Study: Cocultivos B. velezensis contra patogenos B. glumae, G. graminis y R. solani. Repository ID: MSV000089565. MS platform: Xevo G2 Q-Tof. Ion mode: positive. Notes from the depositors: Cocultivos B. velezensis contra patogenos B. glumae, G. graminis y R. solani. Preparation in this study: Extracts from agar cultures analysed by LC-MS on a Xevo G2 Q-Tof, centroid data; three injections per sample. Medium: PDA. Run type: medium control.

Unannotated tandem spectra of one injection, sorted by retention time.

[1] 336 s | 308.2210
Strong (15-100%) at m/z 209.8754, 227.8869.
Weak (0-15%) at m/z 105.0749, 190.8856, 192.8694, 198.9230, 207.8844, 208.8741, 210.7820, 210.8807, 210.9722, 229.8894, 250.9061, 251.8983.

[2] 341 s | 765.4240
Strong (15-100%) at m/z 765.4242.
Weak (0-15%) at m/z 142.0646, 155.0703, 156.0838, 186.0835, 199.0931, 200.1064, 243.1230, 271.1529, 287.1430, 301.1496, 331.1702, 419.2278, 435.2216.

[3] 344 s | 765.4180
Strong (15-100%) at m/z 199.0971, 765.4214.
Weak (0-15%) at m/z 111.0411, 142.0700, 156.0750, 170.1012, 186.0895, 243.1263, 259.1154, 287.1608, 315.1831, 345.1822, 347.1682, 516.2217.

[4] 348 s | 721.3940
Strong (15-100%) at m/z 721.3984.
Weak (0-15%) at m/z 83.0127, 140.0852, 156.0799, 186.0883, 199.0968, 227.1336, 243.1186, 287.1664, 327.3143, 375.1962, 391.2013, 490.9088, 594.3806.

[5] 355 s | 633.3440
Strong (15-100%) at m/z 199.0961, 633.3472.
Weak (0-15%) at m/z 98.0343, 111.0442, 112.0533, 127.0422, 142.0654, 155.0704, 156.0759, 186.0906, 243.1270, 287.1443, 324.1614, 529.2808.

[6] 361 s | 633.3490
Strong (15-100%) at m/z 633.3450.
Weak (0-15%) at m/z 95.0473, 110.0358, 111.0418, 127.0411, 140.0813, 155.0679, 156.0788, 171.0685, 186.0896, 199.0986, 215.0891, 287.1504, 303.1454.

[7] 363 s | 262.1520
Strong (15-100%) at m/z 232.1020, 246.1164, 247.1218, 262.1486.
Weak (0-15%) at m/z 146.0982, 173.0850, 174.0777, 186.0942, 187.1003, 188.1081, 202.1250, 203.1307, 205.0758, 206.0835.

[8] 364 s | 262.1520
Strong (15-100%) at m/z 187.1011, 203.1344, 232.0989, 246.1151, 247.1232, 262.1491.
Weak (0-15%) at m/z 145.0661, 146.0963, 186.0944, 188.1099, 204.1359, 205.0761, 206.0840, 248.1296.

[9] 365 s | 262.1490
Strong (15-100%) at m/z 187.1016, 203.1331, 232.1020, 246.1167, 247.1227, 262.1479.
Weak (0-15%) at m/z 117.0517, 144.0835, 146.0643, 146.0984, 173.0873, 186.0968, 202.1244, 248.1250.

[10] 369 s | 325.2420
Strong (15-100%) at m/z 209.8782, 227.8757, 227.8908.
Weak (0-15%) at m/z 105.0794, 107.0639, 150.1311, 165.0676, 198.9339, 207.8836, 210.8828, 225.8902, 227.1784, 228.8873, 245.8929.

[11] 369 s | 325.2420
Strong (15-100%) at m/z 209.8763, 210.8812, 227.8887.
Weak (0-15%) at m/z 95.9794, 98.0964, 109.9828, 128.1445, 130.0693, 194.2501, 205.9429, 207.8808, 228.8788, 245.8981, 254.2574.

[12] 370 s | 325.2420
Strong (15-100%) at m/z 209.8772, 227.8893.
Weak (0-15%) at m/z 72.0410, 95.0861, 123.0795, 204.0910, 210.8684, 210.8838, 238.0498, 239.1046, 245.8952, 250.8744, 263.9111, 267.0072.

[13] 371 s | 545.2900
Strong (15-100%) at m/z 545.2922.
Weak (0-15%) at m/z 112.0541, 127.0373, 128.0420, 135.0696, 142.0545, 172.0169, 199.0973, 215.0905, 307.1539, 349.1662, 427.1981, 441.2303, 522.0028.

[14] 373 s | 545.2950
Strong (15-100%) at m/z 545.2960.
Weak (0-15%) at m/z 95.0462, 116.0290, 120.0763, 127.0412, 160.1044, 182.1095, 199.0988, 291.1918, 308.1622, 309.1263, 336.1729, 377.8365, 517.1465.

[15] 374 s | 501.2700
Strong (15-100%) at m/z 501.2701.
Weak (0-15%) at m/z 97.0309, 142.0600, 155.0696, 155.0823, 199.1011, 209.0616, 219.1845, 261.2170, 274.1157, 305.1360, 329.1835, 407.7935, 484.3988.

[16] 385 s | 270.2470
Strong (15-100%) at m/z 88.0782, 97.1040.
Weak (0-15%) at m/z 69.0729, 71.0870, 83.0879, 89.0839, 105.0739, 171.9446, 180.0850, 184.8920, 191.9484, 196.1230, 211.0738, 253.0629.

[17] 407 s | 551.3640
Strong (15-100%) at m/z 551.3621.
Weak (0-15%) at m/z 86.1007, 112.0484, 142.0558, 152.1134, 159.0461, 169.1010, 200.1139, 215.0927, 229.1168, 244.0078, 245.1750, 287.1466, 465.2569.

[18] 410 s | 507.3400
Strong (15-100%) at m/z 507.3336.
Weak (0-15%) at m/z 83.0103, 111.0408, 112.0491, 141.0538, 155.0710, 200.1056, 208.9932, 236.1187, 243.1194, 381.1896, 382.1890, 421.2213, 465.3334.

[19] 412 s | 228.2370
Strong (15-100%) at m/z 102.0929, 116.1113, 130.1254, 228.2337.
Weak (0-15%) at m/z 91.0548, 107.0655, 116.1340, 117.1075, 118.1147, 127.0496, 168.1207, 172.0925, 183.0958, 200.0565.

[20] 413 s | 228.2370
Strong (15-100%) at m/z 228.2347.
Weak (0-15%) at m/z 100.0749, 102.0934, 116.1093, 117.1145, 121.1057, 130.1288, 146.0660, 146.9014, 148.0910, 160.0876, 168.0696, 202.1359.

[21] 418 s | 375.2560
Strong (15-100%) at m/z 375.2586.
Weak (0-15%) at m/z 86.0952, 91.0516, 91.0618, 109.1000, 111.0399, 129.0435, 135.0812, 184.0728, 187.0729, 195.1189, 249.1199, 289.1376, 289.1583.

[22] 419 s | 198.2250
Strong (15-100%) at m/z 138.9533.
Weak (0-15%) at m/z 81.0727, 94.0790, 107.9629, 120.0463, 120.9441, 120.9558, 128.0677, 135.0622, 140.9591, 156.9678.

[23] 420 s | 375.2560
Strong (15-100%) at m/z 249.1124, 375.2530.
Weak (0-15%) at m/z 127.0386, 131.0855, 149.0306, 165.0664, 175.0676, 234.1025, 236.2447, 248.1110, 250.1187, 258.9023, 268.1715, 328.0927.

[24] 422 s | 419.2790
Strong (15-100%) at m/z 419.2825.
Weak (0-15%) at m/z 91.0569, 121.0350, 144.9976, 158.0808, 166.0835, 184.9560, 185.0652, 193.1009, 200.1008, 231.1461, 315.2735, 330.2819, 415.3148.

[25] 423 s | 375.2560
Strong (15-100%) at m/z 109.0655, 375.2517.
Weak (0-15%) at m/z 80.0575, 98.0307, 117.0724, 122.0646, 123.1214, 125.0034, 212.2398, 248.1008, 249.1134, 273.9127.

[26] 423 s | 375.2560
Strong (15-100%) at m/z 375.2533.
Weak (0-15%) at m/z 67.0596, 71.0487, 83.0504, 94.0682, 98.9820, 105.0734, 125.0101, 163.1195, 171.0884, 181.0685, 184.0753, 249.1118, 278.8568.

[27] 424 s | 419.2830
Strong (15-100%) at m/z 419.2845.
Weak (0-15%) at m/z 89.0405, 91.0551, 112.0531, 121.0100, 123.0841, 184.0718, 276.1289, 293.1354, 317.0972, 337.8637, 357.9176, 374.3016, 388.9368.

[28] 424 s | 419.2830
Strong (15-100%) at m/z 419.2780.
Weak (0-15%) at m/z 131.0697, 151.0795, 183.0296, 195.0835, 235.1069, 260.1526, 293.1575, 327.9764, 333.2151, 334.1738, 374.3005, 376.7398, 411.8039.

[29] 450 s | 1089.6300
Strong (15-100%) at m/z 1089.6202.
Weak (0-15%) at m/z 243.1272, 639.3620.

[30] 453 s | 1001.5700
Strong (15-100%) at m/z 1001.5676.
Weak (0-15%) at m/z 155.0716, 214.1136, 243.1245, 287.1491, 315.1895, 331.1802, 347.1821, 375.2048, 435.2285, 551.3032, 567.3046.

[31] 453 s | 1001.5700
Strong (15-100%) at m/z 1001.5679.
Weak (0-15%) at m/z 199.1004, 200.1090, 214.1196, 215.0891, 243.1239, 287.1536, 331.1780, 419.2269, 463.2613, 551.3112, 567.2984.

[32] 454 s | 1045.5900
Strong (15-100%) at m/z 1045.5950.
Weak (0-15%) at m/z 419.2312, 469.1779, 507.2742, 507.2963.

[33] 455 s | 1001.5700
Strong (15-100%) at m/z 1001.5675.
Weak (0-15%) at m/z 199.1030, 214.1258, 243.1297, 331.1806, 375.2053, 419.2241, 463.2562, 551.3082, 552.3156, 567.3067.

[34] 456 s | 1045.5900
Strong (15-100%) at m/z 1045.5933.
Weak (0-15%) at m/z 156.0819, 200.1048, 227.1383, 287.1472, 331.1735, 375.2099, 523.2806, 567.2979, 595.3353.

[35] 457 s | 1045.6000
Strong (15-100%) at m/z 1045.5944.
Weak (0-15%) at m/z 199.0997, 213.1135, 331.1812, 419.2307, 507.2862, 523.2643, 595.3399, 639.3484, 802.4875, 1026.5651.

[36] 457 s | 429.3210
Strong (15-100%) at m/z 138.9928, 429.3232.
Weak (0-15%) at m/z 99.0539, 115.0553, 120.9788, 122.1140, 125.0491, 125.0951, 148.0376, 222.0874, 265.2516, 294.2082, 388.0821, 396.8226.

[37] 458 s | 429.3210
Strong (15-100%) at m/z 117.0621, 347.8255, 429.3235.
Weak (0-15%) at m/z 81.0720, 107.0853, 140.1418, 257.0872, 271.2113, 283.8668, 300.0583, 324.3376, 325.3313, 348.8032, 356.2174.

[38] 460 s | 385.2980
Strong (15-100%) at m/z 184.0775, 385.2945.
Weak (0-15%) at m/z 79.0578, 83.0843, 85.0351, 86.0995, 95.0877, 96.0793, 125.0040, 195.1260, 229.0499, 257.9277, 287.8522, 358.1402.

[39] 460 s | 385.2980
Strong (15-100%) at m/z 88.9613, 93.0722, 122.0677, 125.0018, 165.0769, 168.0875, 181.0912, 184.0757, 236.2455, 264.2657, 287.1773, 287.8419, 287.8597, 297.3409.

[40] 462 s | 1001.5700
Strong (15-100%) at m/z 1001.5665.
Weak (0-15%) at m/z 184.1122, 214.1229, 215.0911, 259.1204, 271.1537, 273.1317, 301.1664, 375.2130, 419.2366, 463.2569, 567.3120.

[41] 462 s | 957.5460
Strong (15-100%) at m/z 957.5427.
Weak (0-15%) at m/z 112.0505, 156.0941, 186.0911, 199.0937, 200.1060, 244.1384, 287.1580, 331.1777, 375.2031, 435.9577, 524.2767, 556.3110, 572.2850.

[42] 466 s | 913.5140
Strong (15-100%) at m/z 913.5160.
Weak (0-15%) at m/z 127.0411, 170.0947, 186.0898, 271.1529, 287.1518, 315.1787, 331.1792, 344.1674, 375.1960, 391.1979, 435.2222, 463.2592, 479.2610.

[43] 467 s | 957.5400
Strong (15-100%) at m/z 957.5396.
Weak (0-15%) at m/z 199.0980, 200.1029, 213.1119, 243.1216, 271.1573, 287.1471, 347.1710, 391.1893, 419.2180, 435.2273, 507.2791, 523.2916, 532.7795.

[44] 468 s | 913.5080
Strong (15-100%) at m/z 913.5137.
Weak (0-15%) at m/z 155.0681, 156.0790, 171.0698, 199.0973, 214.1247, 243.1269, 287.1532, 347.1615, 375.1968, 376.2001, 463.2533, 464.2618, 479.2520.

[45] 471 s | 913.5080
Strong (15-100%) at m/z 913.5121.
Weak (0-15%) at m/z 155.0694, 184.1100, 199.0974, 200.1030, 214.1189, 215.0940, 243.1268, 271.1565, 287.1482, 375.2054, 391.1931, 435.2243, 463.2544.

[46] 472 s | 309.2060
Strong (15-100%) at m/z 161.0891, 209.8780, 210.8762, 227.8860.
Weak (0-15%) at m/z 118.0561, 135.0451, 162.1012, 179.9711, 192.8639, 239.2043, 245.9001, 246.1483, 251.9074, 262.1433.

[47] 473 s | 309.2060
Strong (15-100%) at m/z 209.8796, 210.8854, 227.8885, 250.9205.
Weak (0-15%) at m/z 92.1052, 93.0770, 124.0910, 135.0492, 161.1023, 208.8712, 224.0755, 253.9422, 254.9331, 263.1942.

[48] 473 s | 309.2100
Strong (15-100%) at m/z 135.0498, 209.8765, 210.8783, 227.8853.
Weak (0-15%) at m/z 77.0452, 92.0585, 107.0497, 118.0877, 138.9772, 161.1006, 239.0983, 245.8949, 253.2446, 282.0384.

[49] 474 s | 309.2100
Strong (15-100%) at m/z 161.0981, 192.8718, 209.8756, 210.8790, 211.8719, 227.8927.
Weak (0-15%) at m/z 77.0316, 77.0432, 96.9770, 106.0730, 107.0498, 135.0491, 146.0772, 147.0748.

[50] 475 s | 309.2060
Strong (15-100%) at m/z 135.0461, 161.1013, 209.8792, 250.9073.
Weak (0-15%) at m/z 88.0272, 91.0520, 118.0744, 162.0320, 201.0440, 210.8845, 227.8896, 252.0932, 268.0118, 268.9124.

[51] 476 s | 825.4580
Strong (15-100%) at m/z 825.4611.
Weak (0-15%) at m/z 127.0362, 155.0707, 170.0958, 171.0676, 199.0958, 200.1055, 215.0936, 243.1243, 271.1555, 287.1521, 315.1798, 375.2040, 391.2008.

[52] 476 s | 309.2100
Strong (15-100%) at m/z 209.8755, 210.8794, 227.8876.
Weak (0-15%) at m/z 69.0378, 92.0235, 107.9734, 118.0830, 146.0714, 161.0976, 192.8764, 194.8922, 196.9232, 197.9341, 229.8895.

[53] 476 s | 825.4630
Strong (15-100%) at m/z 825.4592.
Weak (0-15%) at m/z 127.0383, 155.0679, 169.0862, 199.0988, 200.1013, 214.1261, 215.0889, 243.1253, 287.1497, 303.1413, 347.1732, 375.2046, 391.1937.

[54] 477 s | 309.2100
Strong (15-100%) at m/z 209.8769, 210.8810, 227.8882.
Weak (0-15%) at m/z 79.0053, 111.1259, 117.0746, 133.1057, 134.1076, 135.0469, 161.0947, 192.8755, 210.0372, 227.9914, 245.8962.

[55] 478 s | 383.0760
Strong (15-100%) at m/z 88.0233, 116.0556, 184.0777.
Weak (0-15%) at m/z 59.9923, 67.0560, 73.0522, 88.0503, 90.0209, 107.0938, 119.0483, 138.8817, 140.1427, 204.0891, 287.0197.

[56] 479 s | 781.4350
Strong (15-100%) at m/z 781.4348.
Weak (0-15%) at m/z 111.0453, 126.0653, 127.0390, 142.0631, 155.0694, 156.0756, 170.0964, 171.0681, 199.0965, 200.1028, 215.0919, 243.1211, 331.1795.

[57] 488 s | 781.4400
Strong (15-100%) at m/z 781.4345.
Weak (0-15%) at m/z 111.0410, 142.0594, 155.0709, 170.0895, 171.0641, 186.0885, 199.1022, 213.1149, 214.1170, 243.1248, 271.1535, 303.1453, 331.1741.

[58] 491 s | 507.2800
Strong (15-100%) at m/z 507.2783.
Weak (0-15%) at m/z 89.0689, 95.0844, 107.0642, 132.9845, 133.0848, 135.0501, 217.1780, 264.2726, 285.2706, 308.1308, 402.1924, 447.2628, 472.3694.

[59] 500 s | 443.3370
Strong (15-100%) at m/z 443.3388.
Weak (0-15%) at m/z 107.0873, 110.1067, 116.0483, 171.1164, 215.1548, 219.1860, 277.8997, 283.0473, 285.8668, 302.1603, 330.1743, 347.8105, 400.9910.

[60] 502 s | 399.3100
Strong (15-100%) at m/z 184.0773, 399.3119.
Weak (0-15%) at m/z 86.1014, 91.0614, 107.0878, 111.0891, 125.0047, 132.0443, 173.1220, 180.1719, 211.1392, 248.9887, 265.2942, 318.8698.

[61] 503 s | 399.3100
Strong (15-100%) at m/z 88.0230, 184.0755, 399.3148.
Weak (0-15%) at m/z 81.0699, 85.1040, 135.1228, 142.0784, 179.0362, 185.0698, 192.8631, 250.2391, 274.9490, 323.2125, 342.9611.

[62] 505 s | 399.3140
Strong (15-100%) at m/z 399.3116.
Weak (0-15%) at m/z 67.0594, 86.1034, 95.0894, 122.0696, 125.0014, 149.0302, 158.8706, 226.2273, 264.2742, 297.0528, 324.9934, 327.9764, 397.4249.

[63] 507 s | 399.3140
Strong (15-100%) at m/z 399.3126.
Weak (0-15%) at m/z 73.0453, 96.0847, 109.1062, 136.0699, 169.9981, 171.1255, 174.8606, 186.0428, 217.1464, 236.2397, 263.1875, 266.0168, 326.9933.

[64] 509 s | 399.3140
Strong (15-100%) at m/z 399.3130.
Weak (0-15%) at m/z 79.0522, 98.9915, 121.1017, 166.0588, 184.0728, 184.0843, 187.1434, 265.2823, 283.2641, 288.2856, 297.1151, 340.3292, 354.1276.

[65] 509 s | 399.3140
Strong (15-100%) at m/z 125.0035, 399.3114.
Weak (0-15%) at m/z 104.1161, 107.0868, 114.0935, 174.1450, 184.0758, 185.0746, 201.1606, 217.1960, 262.2555, 296.2989, 324.2074, 325.9782.

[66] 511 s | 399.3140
Strong (15-100%) at m/z 124.9990, 399.3145.
Weak (0-15%) at m/z 86.0675, 125.0106, 133.1019, 138.1312, 184.0834, 206.0789, 211.1311, 252.2717, 258.8964, 387.8823.

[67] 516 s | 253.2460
Strong (15-100%) at m/z 98.0592, 187.1607.
Weak (0-15%) at m/z 81.0765, 98.0773, 116.1088, 129.0704, 135.0958, 137.1043, 147.1225, 158.9199, 171.9958, 184.0352, 218.9189, 238.1458.

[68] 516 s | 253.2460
Strong (15-100%) at m/z 98.0625, 126.0955, 143.0899.
Weak (0-15%) at m/z 84.0834, 91.0621, 99.0782, 121.0566, 134.0691, 134.9879, 165.9423, 198.1183, 200.9177, 214.0462, 227.1351.

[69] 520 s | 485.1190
Strong (15-100%) at m/z 219.1785, 395.3015, 485.1160.
Weak (0-15%) at m/z 104.0659, 113.0367, 121.0686, 132.0509, 135.1202, 149.0298, 164.9193, 227.9618, 281.1019, 343.1552, 385.1804.

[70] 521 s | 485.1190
Strong (15-100%) at m/z 219.1775, 485.1143.
Weak (0-15%) at m/z 101.9810, 132.0461, 147.0775, 188.1387, 203.1454, 220.1846, 227.9625, 228.9713, 281.7339, 334.1587, 422.8116, 444.3051.

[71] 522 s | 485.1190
Strong (15-100%) at m/z 485.1153.
Weak (0-15%) at m/z 132.0527, 133.0548, 167.0741, 167.9545, 181.0117, 198.0939, 219.1784, 227.9522, 227.9630, 281.0887, 288.3014, 326.1400, 481.7216.

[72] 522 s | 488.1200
Strong (15-100%) at m/z 132.0515, 203.1437, 204.1372, 219.1781, 228.9702, 286.8127, 372.2435.
Weak (0-15%) at m/z 133.0515, 199.9358, 220.1810, 227.9690, 241.0722, 365.0779, 366.3167.

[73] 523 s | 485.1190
Strong (15-100%) at m/z 485.1178.
Weak (0-15%) at m/z 62.9890, 72.0448, 132.0516, 167.0276, 167.9632, 219.1770, 220.1829, 227.9490, 227.9696, 267.0387, 331.7141, 411.1068, 481.8521.

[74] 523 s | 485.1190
Strong (15-100%) at m/z 485.1142.
Weak (0-15%) at m/z 108.0587, 167.9561, 192.0442, 194.1116, 219.1745, 223.2061, 227.9589, 285.0558, 289.1165, 303.9391, 375.7482, 397.8055, 411.9882.

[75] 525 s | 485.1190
Strong (15-100%) at m/z 485.1156.
Weak (0-15%) at m/z 115.9620, 122.9323, 132.0492, 137.0431, 219.1783, 237.0168, 252.9927, 263.0464, 285.0453, 315.1352, 323.2449, 347.2294, 385.3231.

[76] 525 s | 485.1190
Strong (15-100%) at m/z 485.1128.
Weak (0-15%) at m/z 150.0579, 163.0569, 187.1761, 191.0048, 203.1502, 219.1828, 281.1078, 284.0752, 343.9413, 359.0912, 372.1569, 406.8844, 443.2633.

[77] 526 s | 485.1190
Strong (15-100%) at m/z 485.1145.
Weak (0-15%) at m/z 76.0619, 117.0733, 136.0180, 220.1824, 251.0648, 271.2844, 316.8142, 363.2424, 382.2523, 429.3141, 429.8018, 442.3228, 444.3255.

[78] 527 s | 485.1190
Strong (15-100%) at m/z 93.0660, 485.1158.
Weak (0-15%) at m/z 91.0535, 123.0448, 128.0675, 135.1179, 143.0686, 148.0267, 149.0278, 188.9209, 211.0069, 227.9621, 469.5532, 471.4940.

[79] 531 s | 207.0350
Strong (15-100%) at m/z 77.0347, 78.9874, 84.9521, 102.0392.
Weak (0-15%) at m/z 72.0477, 78.0018, 79.0558, 100.0207, 104.0326, 107.0486, 109.0145, 120.0540, 146.0731, 148.1042.

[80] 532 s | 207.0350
Strong (15-100%) at m/z 78.9881.
Weak (0-15%) at m/z 57.9362, 72.0473, 78.0022, 84.9617, 101.0851, 102.0380, 103.0227, 108.0598, 120.0487, 132.0502, 135.0929, 140.9605, 146.0710.

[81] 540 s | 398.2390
Strong (15-100%) at m/z 149.0263.
Weak (0-15%) at m/z 93.0362, 121.0313, 150.0296, 224.0736, 225.0600, 240.1055, 241.1096, 250.0903, 252.0690, 266.0847, 267.0901, 268.0993, 296.1333.

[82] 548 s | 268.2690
Strong (15-100%) at m/z 86.0992, 268.2670.
Weak (0-15%) at m/z 69.0684, 71.0553, 84.0868, 87.1024, 95.0884, 99.0674, 126.0907, 139.0421, 140.1099, 142.1217, 154.1316, 170.1625.

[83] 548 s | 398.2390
Strong (15-100%) at m/z 149.0261.
Weak (0-15%) at m/z 121.0321, 150.0303, 151.0280, 208.0812, 224.0737, 226.0609, 240.1044, 241.1097, 251.0985, 252.0714, 266.0859, 268.0980, 296.1316.

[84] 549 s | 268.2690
Strong (15-100%) at m/z 86.0990, 268.2676.
Weak (0-15%) at m/z 69.0750, 84.0824, 85.0867, 87.1016, 95.0902, 127.1038, 128.0621, 140.1114, 142.1267, 156.1406, 170.1548, 171.1569.

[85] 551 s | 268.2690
Strong (15-100%) at m/z 86.0991, 268.2681.
Weak (0-15%) at m/z 69.0743, 81.0708, 84.0828, 87.1028, 95.0858, 112.0737, 113.0864, 140.1112, 142.1273, 148.0910, 156.1373, 170.1561.

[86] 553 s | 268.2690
Strong (15-100%) at m/z 86.1001, 268.2693.
Weak (0-15%) at m/z 58.0753, 81.0707, 84.0847, 87.0941, 93.0753, 95.0884, 102.0950, 108.0742, 140.1096, 142.1273, 156.0591, 156.1886.

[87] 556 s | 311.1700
Strong (15-100%) at m/z 135.0471, 146.0753, 161.0994.
Weak (0-15%) at m/z 77.0418, 91.0579, 92.0279, 105.0372, 105.0724, 107.0530, 109.0687, 118.0819, 133.1059, 136.0495, 162.1019.

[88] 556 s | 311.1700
Strong (15-100%) at m/z 135.0468, 146.0760, 161.0992.
Weak (0-15%) at m/z 77.0412, 91.0563, 92.0284, 105.0728, 107.0520, 117.0713, 118.0808, 133.1036, 136.0490, 147.0469, 162.1021.

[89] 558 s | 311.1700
Strong (15-100%) at m/z 135.0471, 146.0757, 161.0994.
Weak (0-15%) at m/z 77.0417, 91.0565, 92.0281, 105.0368, 105.0731, 107.0516, 117.0728, 118.0804, 133.1037, 136.0496, 162.1029.

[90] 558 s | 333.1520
Strong (15-100%) at m/z 191.0030, 207.0385, 271.2859, 276.9011.
Weak (0-15%) at m/z 83.0732, 89.0586, 162.1399, 163.1523, 204.1189, 207.0240, 208.0400, 211.0026, 258.8905, 276.9162.

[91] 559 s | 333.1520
Strong (15-100%) at m/z 191.0058, 207.0369.
Weak (0-15%) at m/z 73.0413, 110.0979, 133.0189, 170.0657, 176.9809, 191.0987, 192.0043, 209.0148, 210.0255, 225.0440, 258.8979, 276.8999.
